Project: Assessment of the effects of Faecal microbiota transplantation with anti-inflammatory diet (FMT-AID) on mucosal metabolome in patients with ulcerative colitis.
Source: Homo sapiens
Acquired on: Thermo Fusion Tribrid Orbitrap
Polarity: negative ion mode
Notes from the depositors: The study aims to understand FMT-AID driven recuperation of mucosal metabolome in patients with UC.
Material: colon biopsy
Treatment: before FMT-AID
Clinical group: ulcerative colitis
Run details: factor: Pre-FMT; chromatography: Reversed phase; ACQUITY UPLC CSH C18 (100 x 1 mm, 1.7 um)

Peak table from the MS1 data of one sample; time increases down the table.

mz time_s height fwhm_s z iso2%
138.890 72 1.3e4 21 - -
273.874 72 1.2e4 37 - -
211.806 72 1.1e4 7 - -
257.007 72 9.8e3 23 - -
316.981 74 7.0e4 34 - -
174.840 74 4.8e4 28 - -
80.917 74 2.9e4 44 - -
366.058 74 2.1e4 32 - -
298.963 74 1.7e4 20 - -
224.843 74 1.7e4 25 - -
347.911 74 8.2e3 25 - -
78.919 76 2.9e4 46 - -
164.839 76 2.0e4 25 - -
143.970 76 1.5e4 23 - -
248.978 76 1.3e4 37 - -
266.989 76 1.0e4 32 - -
252.875 76 9.5e3 12 - -
302.055 76 7.2e3 7 - -
300.040 77 4.7e4 55 - -
297.919 77 1.9e4 48 - -
144.030 77 1.3e4 41 - -
192.970 77 1.3e4 18 - -
225.829 77 1.2e4 20 - -
295.853 77 8.9e3 7 - -
200.934 79 4.3e4 25 - -
89.026 79 3.5e4 20 - -
154.869 79 2.8e4 39 - -
208.867 79 2.6e4 37 - -
188.866 79 1.4e4 27 - -
251.863 79 8.3e3 18 - -
172.843 81 4.3e4 39 - -
208.983 81 3.7e4 27 - -
274.887 81 3.3e4 27 - -
89.033 81 3.2e4 27 - -
275.890 81 2.0e4 27 - -
156.866 81 1.9e4 27 - -
260.925 81 1.6e4 25 - -
195.806 81 1.5e4 12 - -
318.997 81 1.5e4 23 - -
270.954 81 1.1e4 20 - -
